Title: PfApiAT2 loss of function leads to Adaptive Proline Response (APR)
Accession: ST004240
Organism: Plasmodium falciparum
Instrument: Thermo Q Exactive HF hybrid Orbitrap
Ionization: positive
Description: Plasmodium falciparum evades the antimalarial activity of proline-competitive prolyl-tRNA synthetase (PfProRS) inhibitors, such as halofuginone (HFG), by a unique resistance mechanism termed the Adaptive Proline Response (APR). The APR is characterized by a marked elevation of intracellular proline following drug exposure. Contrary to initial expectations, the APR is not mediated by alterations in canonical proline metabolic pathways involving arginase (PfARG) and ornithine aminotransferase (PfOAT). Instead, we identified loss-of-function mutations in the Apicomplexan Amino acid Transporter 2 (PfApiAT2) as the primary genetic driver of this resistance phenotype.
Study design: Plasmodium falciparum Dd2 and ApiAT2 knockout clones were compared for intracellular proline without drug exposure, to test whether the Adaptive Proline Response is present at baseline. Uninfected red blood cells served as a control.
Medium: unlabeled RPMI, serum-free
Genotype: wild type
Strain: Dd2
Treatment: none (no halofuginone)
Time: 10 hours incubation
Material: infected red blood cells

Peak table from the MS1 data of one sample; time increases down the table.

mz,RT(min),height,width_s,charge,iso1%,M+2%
109.065,2.07,3.4e5,4,-,-,-
279.093,2.07,3.3e5,2,-,-,-
236.162,2.07,3.3e5,1,-,-,-
184.170,2.07,3.3e5,3,-,-,-
396.212,2.07,3.2e5,1,-,-,-
235.169,2.07,3.2e5,6,-,-,-
89.060,2.07,3.1e5,7,-,-,-
135.080,2.07,3.1e5,2,-,-,-
306.279,2.07,2.9e5,3,-,-,-
155.047,2.07,2.9e5,2,-,-,-
239.211,2.07,2.9e5,1,-,-,-
157.122,2.07,2.8e5,3,-,-,-
251.200,2.07,2.8e5,2,-,-,-
502.373,2.07,2.8e5,2,-,-,-
377.170,2.07,2.7e5,2,-,-,-
452.394,2.07,2.7e5,2,-,-,-
197.154,2.07,3.1e6,2,1,10,-
254.211,2.07,2.6e6,2,1,16,-
333.144,2.07,2.2e6,2,1,23,-
200.164,2.07,2.0e6,2,1,11,-
353.047,2.07,1.6e6,2,1,26,-
181.026,2.07,1.5e6,2,-,-,-
161.132,2.07,1.5e6,2,1,14,-
149.931,2.07,1.5e6,2,-,-,-
95.086,2.07,1.4e6,2,-,-,-
147.931,2.07,1.3e6,2,-,-,-
240.195,2.07,1.3e6,2,1,13,-
444.332,2.07,1.2e6,2,1,28,-
488.358,2.07,1.1e6,2,1,32,-
155.106,2.07,1.0e6,3,-,-,-
528.234,2.07,9.8e5,2,1,29,-
532.384,2.07,9.0e5,2,1,35,-
119.086,2.07,8.8e5,2,-,-,-
188.958,2.07,8.5e5,2,-,-,-
190.957,2.07,8.2e5,2,-,-,-
121.101,2.07,8.1e5,3,-,-,-
384.310,2.07,7.7e5,2,1,24,-
272.222,2.07,7.6e5,2,-,-,-
137.096,2.07,7.1e5,3,-,-,-
215.164,2.07,7.0e5,2,-,-,-
